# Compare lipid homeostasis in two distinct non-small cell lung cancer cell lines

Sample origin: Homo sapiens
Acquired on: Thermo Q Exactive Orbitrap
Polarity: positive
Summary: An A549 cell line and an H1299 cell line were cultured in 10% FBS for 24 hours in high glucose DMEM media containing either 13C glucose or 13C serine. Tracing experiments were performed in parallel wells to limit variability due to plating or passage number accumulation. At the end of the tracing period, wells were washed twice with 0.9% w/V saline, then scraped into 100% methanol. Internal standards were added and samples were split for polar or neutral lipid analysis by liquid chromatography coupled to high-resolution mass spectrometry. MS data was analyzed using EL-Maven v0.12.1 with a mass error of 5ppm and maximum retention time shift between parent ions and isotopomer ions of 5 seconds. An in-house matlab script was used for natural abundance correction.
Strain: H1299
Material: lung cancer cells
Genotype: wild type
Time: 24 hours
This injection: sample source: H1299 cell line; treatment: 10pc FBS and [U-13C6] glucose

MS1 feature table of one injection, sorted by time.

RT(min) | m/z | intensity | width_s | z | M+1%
14.23 | 804.590 | 2.1e6 | 6 | 1 | 52
14.23 | 809.606 | 1.4e6 | 6 | - | -
14.23 | 818.696 | 8.9e5 | 9 | - | -
14.23 | 593.555 | 7.1e5 | 7 | - | -
14.23 | 819.628 | 6.2e5 | 5 | - | -
14.23 | 769.647 | 5.6e5 | 5 | - | -
14.23 | 893.778 | 4.9e5 | 6 | - | -
14.23 | 745.646 | 4.4e5 | 5 | - | -
14.24 | 831.667 | 2.3e6 | 6 | 1 | 84
14.24 | 1581.243 | 1.3e6 | 5 | 1 | 77
14.24 | 737.616 | 7.2e5 | 7 | - | -
14.24 | 602.585 | 5.8e5 | 6 | - | -
14.24 | 592.551 | 5.0e5 | 6 | - | -
14.25 | 841.700 | 1.7e6 | 7 | 1 | 53
14.25 | 716.559 | 1.2e6 | 7 | 1 | 66
14.25 | 1534.179 | 1.1e6 | 5 | 1 | 95
14.25 | 584.525 | 1.0e6 | 7 | 1 | 54
14.25 | 596.565 | 9.3e5 | 6 | - | -
14.25 | 609.608 | 8.9e5 | 6 | 1 | 54
14.25 | 808.603 | 8.3e5 | 6 | - | -
14.25 | 594.558 | 6.7e5 | 7 | - | -
14.25 | 1598.301 | 6.3e5 | 6 | 1 | 76
14.25 | 1544.212 | 4.4e5 | 4 | 1 | 120
14.25 | 591.548 | 4.0e5 | 4 | - | -
14.25 | 822.730 | 3.5e5 | 7 | - | -
14.26 | 1576.226 | 2.2e6 | 5 | 1 | 93
14.26 | 597.568 | 1.7e6 | 5 | 1 | 56
14.26 | 820.723 | 9.8e5 | 7 | - | -
14.26 | 816.617 | 7.3e5 | 4 | 1 | 53
14.26 | 818.567 | 7.1e5 | 5 | 1 | 51
14.26 | 608.605 | 6.9e5 | 5 | - | -
14.26 | 611.615 | 5.7e5 | 6 | 1 | 46
14.26 | 606.599 | 5.7e5 | 6 | - | -
14.26 | 769.624 | 4.7e5 | 5 | - | -
14.26 | 512.197 | 3.6e5 | 6 | - | -
14.27 | 813.607 | 2.1e6 | 6 | 1 | 49
14.27 | 570.558 | 1.1e6 | 5 | - | -
14.27 | 561.528 | 1.1e6 | 6 | - | -
14.27 | 1587.263 | 1.0e6 | 5 | 1 | 122
14.27 | 574.571 | 1.0e6 | 4 | 1 | 44
14.27 | 743.474 | 8.7e5 | 6 | 2 | 77
14.27 | 607.602 | 8.5e5 | 6 | - | -
14.27 | 559.521 | 8.4e5 | 6 | - | -
14.27 | 605.595 | 8.4e5 | 5 | - | -
14.27 | 734.605 | 7.4e5 | 5 | 1 | 47
14.27 | 573.568 | 6.9e5 | 6 | - | -
14.27 | 576.578 | 6.8e5 | 6 | 1 | 54
14.27 | 826.572 | 6.0e5 | 6 | - | -
14.27 | 604.592 | 4.8e5 | 7 | - | -
14.27 | 556.511 | 4.3e5 | 5 | - | -
14.27 | 819.698 | 4.1e5 | 7 | - | -
14.27 | 809.627 | 3.4e5 | 12 | - | -
14.28 | 946.719 | 2.0e6 | 5 | 1 | 61
14.28 | 562.531 | 1.6e6 | 6 | - | -
14.28 | 560.524 | 1.5e6 | 6 | - | -
14.28 | 564.538 | 1.5e6 | 6 | 1 | 57
14.28 | 599.575 | 1.5e6 | 6 | 1 | 62
14.28 | 549.488 | 1.4e6 | 8 | - | -
14.28 | 846.637 | 1.3e6 | 6 | 1 | 51
14.28 | 595.562 | 1.3e6 | 7 | - | -
14.28 | 587.535 | 1.2e6 | 6 | 1 | 47
14.28 | 552.498 | 1.2e6 | 6 | 1 | 42
14.28 | 566.545 | 1.1e6 | 5 | - | -
14.28 | 563.534 | 1.0e6 | 6 | - | -
14.28 | 601.582 | 1.0e6 | 7 | - | -
14.28 | 558.518 | 9.5e5 | 5 | - | -
14.28 | 572.565 | 9.2e5 | 6 | - | -
14.28 | 568.551 | 8.5e5 | 5 | - | -
14.28 | 571.562 | 7.6e5 | 4 | - | -
14.28 | 603.588 | 7.3e5 | 6 | - | -
14.28 | 557.514 | 6.8e5 | 5 | - | -
14.28 | 567.548 | 6.5e5 | 5 | - | -
14.28 | 1597.299 | 5.2e5 | 5 | - | -
14.28 | 719.569 | 5.0e5 | 4 | - | -
14.28 | 578.585 | 5.0e5 | 4 | - | -
14.28 | 554.504 | 3.8e5 | 5 | - | -
14.28 | 1294.366 | 3.8e5 | 4 | 1 | 95
14.28 | 613.622 | 3.4e5 | 6 | - | -
14.29 | 817.689 | 1.6e6 | 6 | - | -
14.29 | 766.575 | 1.5e6 | 6 | 1 | 43
14.29 | 569.554 | 5.6e5 | 5 | - | -
14.29 | 825.715 | 4.5e5 | 12 | 1 | 58
14.30 | 952.739 | 5.1e5 | 6 | 1 | 72
14.30 | 1296.366 | 4.9e5 | 4 | 1 | 71
14.30 | 958.760 | 4.7e5 | 8 | 1 | 65
14.30 | 806.618 | 3.6e5 | 6 | - | -
14.30 | 555.508 | 3.4e5 | 5 | - | -
14.30 | 893.665 | 3.3e5 | 2 | 1 | 78
14.30 | 550.491 | 5.8e5 | 6 | - | -
14.30 | 780.612 | 5.4e5 | 5 | 1 | 68
14.31 | 823.708 | 4.5e5 | 7 | - | -
14.31 | 824.712 | 4.0e5 | 5 | - | -
14.31 | 822.707 | 3.2e5 | 5 | - | -
14.32 | 775.595 | 2.8e6 | 6 | 1 | 46
14.32 | 954.724 | 1.2e6 | 6 | 1 | 65
14.32 | 784.623 | 8.2e5 | 8 | - | -
14.32 | 983.772 | 7.9e5 | 6 | - | -
14.32 | 800.617 | 7.4e5 | 5 | - | -
14.32 | 1122.789 | 5.4e5 | 5 | 1 | 71
14.32 | 787.635 | 4.7e5 | 10 | - | -
